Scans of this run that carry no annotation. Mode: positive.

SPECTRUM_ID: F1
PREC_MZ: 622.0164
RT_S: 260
Ion m/z,norm. int.
89.0652,34
95.0484,31
102.0633,50
115.0732,36
133.0841,100
177.1072,84
194.0617,32
250.9101,31
295.2119,30
309.1917,30
429.1127,31
478.0096,35
540.0046,43
540.9997,32
547.2752,31
585.6714,41
607.3610,39
615.3465,32

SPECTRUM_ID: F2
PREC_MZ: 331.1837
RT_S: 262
Ion m/z,norm. int.
95.0842,51
133.0889,30
149.0653,30
181.1254,32
203.1048,100
204.1028,28
207.0938,38
223.1377,27
226.2136,34
240.0753,37
241.1932,37
243.0593,29
256.8869,30
285.1893,37
287.1987,38
315.2034,32
329.1703,28
329.2791,27

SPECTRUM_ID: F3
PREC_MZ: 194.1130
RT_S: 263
Ion m/z,norm. int.
135.0388,58
136.9142,26
149.0159,17
151.9367,37
194.1148,100

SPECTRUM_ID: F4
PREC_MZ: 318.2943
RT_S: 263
Ion m/z,norm. int.
97.0984,11
131.0792,16
139.1079,10
173.1295,10
180.0886,8
197.1396,14
203.0412,10
235.1133,12
243.1388,12
243.2049,9
245.0664,12
253.1952,10
256.1191,10
299.1906,9
300.2053,19
300.2548,9
301.1853,12
318.2980,100

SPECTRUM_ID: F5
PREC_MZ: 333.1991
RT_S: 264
Ion m/z,norm. int.
131.1044,94
167.1028,58
183.1142,69
184.0886,68
195.1201,71
197.0763,55
201.1225,52
217.1636,47
243.1991,47
273.1450,89
287.2051,100
299.1250,65
303.1880,65
303.2140,92
311.1071,51
315.1960,59
317.2085,46
331.1856,91

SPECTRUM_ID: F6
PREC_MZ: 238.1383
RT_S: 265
Ion m/z,norm. int.
178.1248,28
196.2025,14
201.1262,7
221.1196,13
221.1940,8
238.1418,100

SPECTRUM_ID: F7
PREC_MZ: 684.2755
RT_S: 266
Ion m/z,norm. int.
131.0618,25
149.0975,26
177.1091,25
243.0779,25
260.1021,23
281.0994,21
349.1928,35
381.1382,27
385.0922,53
433.0342,23
510.0842,21
550.8357,22
576.5476,29
661.3462,27
668.2554,27
681.4353,100
682.4375,70
684.2672,42

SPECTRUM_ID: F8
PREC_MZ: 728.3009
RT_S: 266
Ion m/z,norm. int.
131.0756,13
133.0863,19
177.1059,12
193.0455,34
228.0385,11
281.0979,21
293.1040,12
341.0780,13
359.0845,15
369.1325,14
385.0923,100
386.0909,16
429.1182,36
648.7921,19
705.2387,22
711.2834,43
725.4716,46
726.4841,17

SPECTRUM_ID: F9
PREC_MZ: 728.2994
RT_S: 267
Ion m/z,norm. int.
129.0513,21
146.0877,28
177.1050,19
278.9702,18
385.0983,66
406.2230,17
421.2408,17
429.1192,24
447.0978,19
503.3032,22
517.2060,17
558.3519,17
665.4424,17
695.3538,18
697.8790,19
725.4542,100
725.5020,32
726.4700,41

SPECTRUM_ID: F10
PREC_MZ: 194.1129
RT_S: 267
Ion m/z,norm. int.
119.0829,20
133.0880,24
135.0479,24
176.1155,18
177.1240,14
194.1114,100

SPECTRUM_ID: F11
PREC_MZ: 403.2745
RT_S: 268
Ion m/z,norm. int.
226.2100,4
270.2409,100
271.2424,15
403.2784,21

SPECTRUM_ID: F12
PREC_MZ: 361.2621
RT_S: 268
Ion m/z,norm. int.
92.0564,15
109.0657,20
115.0866,13
133.0895,16
222.1881,16
226.2137,100
227.1534,15
227.2168,16
228.2135,14
270.2731,15
276.9152,16
285.1119,13
307.1846,16
326.2291,20
326.9786,14
342.2090,14
344.2658,13
361.2666,73

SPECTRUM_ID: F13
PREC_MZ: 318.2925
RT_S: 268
Ion m/z,norm. int.
124.1181,12
131.0835,7
147.1141,8
161.0585,6
183.1764,7
215.1775,10
220.1235,6
229.1555,6
255.2066,12
271.1096,6
271.2020,11
274.2753,5
282.2413,6
301.2166,14
303.1931,5
316.1898,6
316.2806,10
318.2965,100

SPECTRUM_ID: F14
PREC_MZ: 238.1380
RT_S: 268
Ion m/z,norm. int.
81.0801,4
82.0258,4
109.0586,5
133.0932,3
138.1013,5
178.1192,38
178.1869,4
179.0849,6
191.0666,5
215.9851,6
238.1418,100

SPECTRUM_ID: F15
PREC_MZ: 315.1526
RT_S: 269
Ion m/z,norm. int.
91.0531,48
123.1187,100
155.0813,42
157.0988,40
161.0964,61
162.0963,35
173.1289,44
185.1340,32
197.1321,39
210.1081,33
211.1481,45
222.0176,32
239.1422,44
253.1932,60
271.2041,67
287.1978,66
299.1812,43
313.0461,61

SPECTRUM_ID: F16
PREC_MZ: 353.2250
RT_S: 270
Ion m/z,norm. int.
144.9918,13
145.0989,17
153.0909,13
173.1334,12
187.1468,22
203.1813,27
243.2082,76
244.2150,15
261.2205,30
271.2029,52
272.2083,12
289.2171,91
290.2224,16
307.2272,74
308.2317,18
335.2225,100
336.2247,40
351.2212,15

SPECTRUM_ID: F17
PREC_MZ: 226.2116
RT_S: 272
Ion m/z,norm. int.
153.0891,6
165.1220,6
181.1600,3
184.1980,7
226.2146,100

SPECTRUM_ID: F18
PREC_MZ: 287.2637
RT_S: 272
Ion m/z,norm. int.
226.2148,77
227.2175,11
228.1158,2
228.2207,2
231.0888,2
244.2713,2
270.2426,11
287.2680,100

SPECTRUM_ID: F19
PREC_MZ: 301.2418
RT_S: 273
Ion m/z,norm. int.
102.0534,2
119.0796,3
226.2142,100
227.2189,15
284.2255,14
284.2927,2
285.2187,4
301.2462,43

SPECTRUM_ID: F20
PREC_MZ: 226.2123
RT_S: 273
Ion m/z,norm. int.
101.9490,20
168.1093,4
186.9516,17
226.2140,100

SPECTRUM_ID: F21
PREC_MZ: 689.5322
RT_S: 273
Ion m/z,norm. int.
89.0612,55
133.0812,46
211.1000,20
226.2120,96
227.1072,24
281.1001,23
293.1496,25
345.2731,100
346.2797,20
388.2715,27
412.2262,23
430.2051,21
458.1552,27
508.1946,20
583.7994,24
593.3718,20
673.0516,21
686.8156,28

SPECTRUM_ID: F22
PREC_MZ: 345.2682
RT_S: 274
Ion m/z,norm. int.
226.2145,100
227.2172,17

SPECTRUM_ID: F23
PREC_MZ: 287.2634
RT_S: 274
Ion m/z,norm. int.
109.0618,8
143.0796,2
207.1376,3
226.2162,100
228.1228,14
228.1797,2
228.2215,8
269.0864,11
270.2387,11
270.2722,5
283.0825,5
287.2654,97

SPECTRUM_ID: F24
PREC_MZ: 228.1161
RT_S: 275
Ion m/z,norm. int.
97.1018,8
173.1320,16
186.9648,9
204.9791,10
210.1081,7
228.1200,100

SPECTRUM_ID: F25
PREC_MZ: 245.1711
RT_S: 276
Ion m/z,norm. int.
121.0982,30
163.0207,26
163.1501,22
171.0073,5
173.1298,40
198.1504,22
227.1640,37
245.1717,100

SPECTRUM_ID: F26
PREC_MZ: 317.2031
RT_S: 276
Ion m/z,norm. int.
109.0983,49
125.0729,60
149.1039,47
187.1103,44
189.1210,48
215.1378,82
216.0832,52
216.1600,43
227.1669,42
261.1504,49
269.1909,44
270.1736,52
271.2068,100
273.2202,87
281.1532,61
283.0954,59
299.2120,45
315.1945,93

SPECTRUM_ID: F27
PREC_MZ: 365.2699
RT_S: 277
Ion m/z,norm. int.
119.0866,8
126.0515,29
136.0827,8
149.0375,6
165.0586,10
240.2299,82
240.2708,10
241.2395,21
262.2132,45
263.2209,7
303.2406,6
306.2074,9
307.2677,100
307.7464,8
325.1682,9
331.1752,7
349.2025,8
356.2719,10

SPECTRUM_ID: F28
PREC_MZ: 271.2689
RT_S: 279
Ion m/z,norm. int.
184.1782,10
201.0916,17
236.1761,13
240.2263,73
241.2307,12
253.1953,7
255.1528,10
271.2681,100

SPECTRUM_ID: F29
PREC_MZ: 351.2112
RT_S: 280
Ion m/z,norm. int.
119.0826,25
131.0866,23
167.0804,21
171.0170,22
189.1237,22
191.1467,21
219.1329,32
233.0884,24
287.2002,85
288.1959,26
289.2126,34
305.2103,20
333.1552,19
333.2083,100
334.2322,33
335.2220,35
349.2890,28
351.2120,20

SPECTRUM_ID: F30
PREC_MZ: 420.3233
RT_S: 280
Ion m/z,norm. int.
133.0872,32
162.1072,28
165.0876,19
167.0977,20
176.1253,18
189.1405,21
190.0997,37
199.0977,26
206.1420,15
229.1904,15
252.1172,22
270.2419,100
300.2643,16
368.2212,25
379.2210,16
383.2192,19
385.1639,16
400.2355,18

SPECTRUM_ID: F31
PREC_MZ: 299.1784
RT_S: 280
Ion m/z,norm. int.
89.0555,24
123.1160,28
125.0915,15
159.1128,17
183.1638,18
222.1549,20
223.0909,18
224.1537,19
240.2477,20
241.1234,24
244.1722,20
257.2552,26
269.1175,14
281.1979,20
283.1208,16
283.1827,21
299.1755,100

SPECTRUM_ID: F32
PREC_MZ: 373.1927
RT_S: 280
Ion m/z,norm. int.
81.0347,22
135.1141,9
159.1022,14
173.1328,9
246.1070,13
253.1028,11
269.1760,14
288.9774,15
309.2033,11
312.1910,12
313.1960,9
315.1609,10
331.2300,15
336.2122,12
354.2306,12
371.1911,23
371.2465,15
373.1934,100

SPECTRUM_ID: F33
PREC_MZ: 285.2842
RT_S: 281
Ion m/z,norm. int.
142.1254,3
183.1701,4
210.0878,4
226.2125,9
228.1197,4
240.2306,100
241.2295,9
242.2511,4
244.2267,2
267.2600,5
269.1945,2
285.2885,100

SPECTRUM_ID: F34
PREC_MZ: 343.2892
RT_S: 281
Ion m/z,norm. int.
85.0249,4
155.1008,3
182.0500,3
216.9816,4
220.0776,5
226.2147,7
227.1716,2
240.2305,100
241.2338,23
263.1432,2
265.1727,3
267.1243,2
282.2188,3
289.2155,2
320.8050,2
343.2898,17

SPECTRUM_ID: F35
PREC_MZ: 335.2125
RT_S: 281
Ion m/z,norm. int.
109.1006,11
130.0752,9
147.1190,10
159.0776,10
183.1159,9
189.1251,11
219.0998,63
219.1435,10
230.1984,9
253.1887,9
271.2033,54
272.2068,10
273.2177,48
289.2119,100
290.2147,20
301.2103,9
317.2096,23
319.2232,15

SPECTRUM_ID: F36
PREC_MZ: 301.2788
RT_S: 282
Ion m/z,norm. int.
240.2298,100
241.2314,16
242.2388,3
301.2831,98

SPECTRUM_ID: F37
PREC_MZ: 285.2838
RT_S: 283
Ion m/z,norm. int.
95.0852,24
213.1278,13
228.1104,19
238.8891,7
240.2278,100
241.2304,12
244.2252,7
251.1640,16
270.2534,20

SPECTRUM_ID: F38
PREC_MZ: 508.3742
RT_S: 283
Ion m/z,norm. int.
121.0995,25
159.0781,27
163.0638,32
193.0420,30
220.1445,26
261.1269,36
292.1097,27
294.1955,100
299.8060,30
350.4345,27
375.1810,29
383.2422,31
395.2856,25
403.7498,31
412.0858,34
417.8713,29
448.8075,24
493.3575,31

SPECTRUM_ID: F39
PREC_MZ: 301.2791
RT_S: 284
Ion m/z,norm. int.
100.0466,7
109.0997,10
110.0647,8
131.0817,4
159.1223,10
167.1237,6
171.1089,4
204.1018,12
207.1165,6
214.8141,3
240.2324,100
240.7539,3
245.1480,7
256.0672,6
285.1634,6
291.1430,4
299.3094,7
301.2834,43

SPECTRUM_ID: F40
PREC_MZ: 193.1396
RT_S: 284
Ion m/z,norm. int.
82.0634,30
83.0714,100
84.0787,61
96.0778,19
123.0909,11
136.0436,10
138.1247,16
152.0585,14
165.1262,12
170.9631,14

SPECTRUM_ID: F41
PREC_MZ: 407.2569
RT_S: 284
Ion m/z,norm. int.
105.0531,100
108.0801,14
145.0662,21
154.9272,11
216.1219,11
301.1351,12
301.2151,13
310.1203,13
345.2073,17
346.1952,17
366.2533,16
367.1171,15
374.2588,20
388.2591,25
389.0382,9
390.3056,17
398.1893,13
401.1512,12

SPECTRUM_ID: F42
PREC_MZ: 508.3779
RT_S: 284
Ion m/z,norm. int.
87.0416,22
141.1365,24
172.1095,24
173.1151,28
185.0969,22
191.1214,30
215.1235,27
221.1369,23
230.1547,25
254.8803,21
271.2451,24
307.2022,21
336.2339,21
365.1604,24
379.2528,23
465.1502,24
492.3496,36
508.3782,100

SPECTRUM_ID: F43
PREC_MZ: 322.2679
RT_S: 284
Ion m/z,norm. int.
95.0855,30
129.0490,62
133.0806,29
151.1057,25
157.0972,24
163.1042,27
177.0571,33
191.0481,26
193.1541,32
215.2187,24
217.1208,25
230.2057,26
241.8262,30
258.1882,28
261.1485,24
276.2070,24
279.1466,33
305.2061,100

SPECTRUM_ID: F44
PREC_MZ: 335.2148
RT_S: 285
Ion m/z,norm. int.
97.0950,74
163.1155,57
166.1035,55
170.1384,44
243.2573,52
244.1009,54
260.1652,53
269.1831,48
271.1943,58
272.2047,100
275.2470,62
299.2021,79
301.1895,58
317.2135,65
325.1188,72
331.2220,55
333.1991,47
333.3219,54

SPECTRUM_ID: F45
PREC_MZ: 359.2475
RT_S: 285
Ion m/z,norm. int.
89.0789,7
115.0838,100
116.0675,16
116.0834,7
133.0954,12
159.0824,6
226.2147,74
227.2152,17
237.1191,6
270.2394,14
287.2679,47
297.2532,52
298.2518,10
315.2633,21
316.2734,7
341.2043,12
341.2454,8
359.2528,23

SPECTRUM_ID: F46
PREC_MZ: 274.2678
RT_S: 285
Ion m/z,norm. int.
99.0757,7
119.0847,9
154.9565,1
212.2375,37
213.2386,25
227.2202,4
256.2677,5
257.1858,4
274.2719,100

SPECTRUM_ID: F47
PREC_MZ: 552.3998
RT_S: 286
Ion m/z,norm. int.
89.0559,22
117.0907,16
133.0808,16
134.0854,16
147.0957,17
163.0944,17
206.0531,21
218.0956,15
243.1486,16
271.0650,16
283.2343,15
309.1975,16
340.2227,21
428.3559,17
490.2736,17
534.2390,17
536.3715,16
552.4049,100

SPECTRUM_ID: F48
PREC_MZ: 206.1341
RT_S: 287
Ion m/z,norm. int.
76.0731,60
87.0403,42
95.0443,34
102.0516,58
103.0729,44
129.0708,56
170.1217,100
188.1016,7
188.1222,30
189.1232,41
189.1708,32

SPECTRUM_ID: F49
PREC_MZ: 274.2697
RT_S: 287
Ion m/z,norm. int.
84.0388,5
107.0687,7
159.0886,8
193.1505,9
212.2390,10
213.2377,12
254.0610,12
274.2704,100

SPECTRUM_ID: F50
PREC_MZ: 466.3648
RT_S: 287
Ion m/z,norm. int.
89.0587,3
159.0981,2
176.1260,4
195.1739,4
203.1664,2
263.2097,3
265.1617,3
265.1860,2
270.2367,5
323.2328,3
330.2996,12
331.2935,5
332.3109,2
333.1278,2
334.1747,2
345.2014,4
464.3758,6
466.3716,100

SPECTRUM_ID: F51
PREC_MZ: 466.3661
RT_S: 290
Ion m/z,norm. int.
101.0593,100
197.0614,27
214.1384,22
215.2196,27
220.1484,34
241.1546,26
242.1511,21
286.2783,27
297.1580,18
308.9999,19
356.7132,25
374.3245,43
414.3050,19
449.3613,19
450.1638,21
463.7682,21
464.3104,45
464.4064,19

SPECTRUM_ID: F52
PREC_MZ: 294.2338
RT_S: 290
Ion m/z,norm. int.
165.0533,77
203.0952,73
222.1272,61
229.1594,100
231.1669,62
247.0534,99
248.1708,68
257.1895,92
277.2105,81

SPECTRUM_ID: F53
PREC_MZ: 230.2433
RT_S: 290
Ion m/z,norm. int.
109.0654,7
142.0915,6
176.0705,12
178.9957,4
230.2460,100

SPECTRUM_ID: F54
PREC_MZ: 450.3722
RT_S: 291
Ion m/z,norm. int.
89.0552,7
133.0836,4
145.0389,4
157.0997,5
199.1199,6
226.2171,3
256.2661,8
270.1045,4
287.9899,5
288.7126,5
300.2857,20
309.1446,3
356.2693,4
399.1961,4
423.7768,5
432.3805,4
435.2350,4
450.3765,100

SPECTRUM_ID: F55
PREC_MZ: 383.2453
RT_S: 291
Ion m/z,norm. int.
112.0340,10
158.0405,46
224.0803,10
226.2150,21
228.1210,8
241.1952,8
248.1916,8
277.2143,9
285.1694,9
293.2219,15
303.2283,8
321.2508,11
324.1456,12
324.2360,21
325.2470,12
339.2539,9
381.1948,8
383.2466,100

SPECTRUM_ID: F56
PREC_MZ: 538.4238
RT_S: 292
Ion m/z,norm. int.
149.0202,2
166.0852,2
168.1058,3
193.0491,5
206.0552,2
238.2502,3
243.1072,2
256.2617,7
257.2663,4
300.2842,5
301.2932,4
344.3147,23
432.3671,9
433.3694,6
434.3690,2
439.7559,2
523.1346,2
538.4318,100

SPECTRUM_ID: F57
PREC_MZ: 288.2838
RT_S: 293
Ion m/z,norm. int.
83.0800,100
88.0774,75
97.0943,95
107.0707,77
205.8716,84
226.2114,62
227.9958,67
237.0975,10
242.2288,35
243.2026,71
247.8885,56
265.7042,33
271.2091,85

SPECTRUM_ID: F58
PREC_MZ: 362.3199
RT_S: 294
Ion m/z,norm. int.
129.0871,3
139.0713,2
212.2351,45
213.2402,4
215.1237,3
226.2143,100
227.2171,19
360.2587,2
362.3246,75

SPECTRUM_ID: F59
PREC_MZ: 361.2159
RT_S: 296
Ion m/z,norm. int.
129.0521,15
129.0875,31
147.1037,7
159.0768,6
174.0160,7
197.1130,8
212.2396,8
213.2279,7
215.1248,24
226.2119,100
227.2163,53
228.1125,6
321.1526,6
331.7491,7
343.2041,10
359.1850,10
359.2178,9
361.2129,12

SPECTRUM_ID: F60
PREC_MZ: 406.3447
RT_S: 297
Ion m/z,norm. int.
89.0586,5
113.0942,5
147.0837,7
212.2366,100
220.9682,6
223.1250,5
254.2505,5
256.2654,7
273.0766,5
284.0311,6
294.9207,4
301.2930,7
322.6512,6
334.2591,4
371.1182,3
375.2869,4
391.0441,6

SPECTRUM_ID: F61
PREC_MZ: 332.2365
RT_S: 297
Ion m/z,norm. int.
95.0837,5
113.0552,6
170.1191,9
188.1251,100
188.1508,13
189.1271,11
206.1343,25
252.9953,5
254.9924,6
261.1638,5
269.1902,5
273.2176,6
287.2136,4
315.1961,4
316.2287,4
330.1974,8
330.2824,6
332.2401,38

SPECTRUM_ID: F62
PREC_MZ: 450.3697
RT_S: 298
Ion m/z,norm. int.
115.0644,9
133.0826,9
157.0983,8
183.1789,10
212.2340,100
213.2401,23
221.1476,9
269.1914,8
276.1480,9
284.9871,11
300.2881,8
367.1851,8
372.9937,9
393.2209,7
397.0469,10
411.2303,8
413.2556,8
433.6695,13

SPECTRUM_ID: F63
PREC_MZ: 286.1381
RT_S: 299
Ion m/z,norm. int.
85.0997,3
94.0690,2
98.9850,3
105.0297,2
106.1087,2
135.0412,14
159.0410,3
171.0391,4
173.0598,2
173.1077,2
201.0515,46
202.0553,9
217.1205,3
261.1169,4
267.2022,3
269.1668,3
270.1668,3
286.1421,100

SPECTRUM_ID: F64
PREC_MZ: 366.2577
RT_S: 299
Ion m/z,norm. int.
107.0894,12
134.0950,12
212.1394,11
224.1384,12
226.0470,16
239.0315,8
242.2008,19
270.0511,14
296.1576,18
297.1748,18
307.1530,14
307.8505,9
331.1897,40
334.1987,15
348.1212,15
348.2560,100
349.2653,20
360.1157,16

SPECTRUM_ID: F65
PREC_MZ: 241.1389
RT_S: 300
Ion m/z,norm. int.
87.0802,54
88.0817,25
135.1143,20
139.1120,30
155.0688,43
173.0823,23
181.0937,27
181.1226,100
181.8180,11
222.1444,10

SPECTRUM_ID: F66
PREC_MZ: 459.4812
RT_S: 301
Ion m/z,norm. int.
125.0929,2
135.1170,2
163.1040,3
177.1247,2
212.2344,4
230.2469,100
231.2430,10
256.1199,2
271.1688,2
281.1497,2
287.1388,2
308.0403,2
311.6680,4
363.2271,3
383.1778,3
387.2823,2
415.2183,2
459.4879,24

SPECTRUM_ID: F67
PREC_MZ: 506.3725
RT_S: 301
Ion m/z,norm. int.
89.0526,21
101.0935,28
107.0872,25
133.0815,35
189.1620,21
201.1645,57
207.0525,24
219.1715,42
228.1700,24
235.1187,21
261.1801,30
335.2690,38
390.3188,30
407.3225,43
435.3291,33
453.2908,22
453.3317,100
471.3455,39

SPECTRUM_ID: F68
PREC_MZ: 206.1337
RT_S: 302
Ion m/z,norm. int.
76.0775,8
128.9514,6
138.9711,10
165.1050,9
170.1170,14
188.1258,15
206.1346,100

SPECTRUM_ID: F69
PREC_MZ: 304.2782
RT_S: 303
Ion m/z,norm. int.
88.0747,4
120.9559,5
133.9284,4
135.0825,4
137.0571,100
138.0604,5
161.1319,4
165.0538,4
182.1572,23
224.2348,7
225.1203,3
225.1443,5
231.2051,4
242.2445,3
256.2625,18
257.2784,5
258.0975,4
286.2721,4

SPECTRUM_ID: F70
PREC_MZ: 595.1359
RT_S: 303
Ion m/z,norm. int.
149.0219,28
175.0353,4
193.0478,100
194.0542,13
211.0594,8
237.0743,80
238.0758,8
297.0358,7
341.0596,16
359.0844,6
385.0917,86
386.0938,18
387.1033,5
429.1218,36
430.1206,14
577.1324,74
578.1382,25
579.1436,7

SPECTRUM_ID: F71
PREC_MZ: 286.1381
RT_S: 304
Ion m/z,norm. int.
85.0618,9
129.1260,24
135.0439,17
139.1085,20
201.0522,86
201.1622,27
203.1695,23
205.1831,11
226.1490,14
227.1413,7
228.1230,13
267.1909,32
267.2677,23
269.0309,14
269.1830,40
286.1399,100

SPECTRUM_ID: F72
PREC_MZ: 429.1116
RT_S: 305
Ion m/z,norm. int.
82.0698,5
149.0200,4
193.0495,11
208.1068,4
237.0764,5
254.2486,5
268.2804,4
305.1151,7
341.0624,19
385.0912,43
385.1354,4
386.0910,7
400.1591,5
400.3035,9
405.1655,4
412.2211,4
426.2273,5
429.1155,100

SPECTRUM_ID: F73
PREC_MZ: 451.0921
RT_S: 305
Ion m/z,norm. int.
129.0859,61
151.0980,65
195.1309,69
202.1160,100
205.1493,60
219.1702,74
237.1383,61
260.9578,81
268.1813,49
273.1762,63
312.1273,100
313.1713,73
393.1298,63
402.3513,64
413.2560,51
413.3141,54
433.2687,49
449.0602,58

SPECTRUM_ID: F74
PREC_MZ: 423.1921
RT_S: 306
Ion m/z,norm. int.
107.0817,27
115.0740,35
171.1382,27
180.0696,24
215.0926,25
253.1448,29
277.1609,14
296.1932,25
310.2575,26
311.2223,27
349.1842,21
364.1729,24
393.2056,20
405.3055,16
407.2639,23
407.4210,16
421.3636,29
423.1960,100

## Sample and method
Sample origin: Homo sapiens
MS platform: maXis
Preparation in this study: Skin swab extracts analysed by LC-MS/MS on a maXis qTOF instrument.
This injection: material: skin swab extract
Data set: skin swabs
Accession: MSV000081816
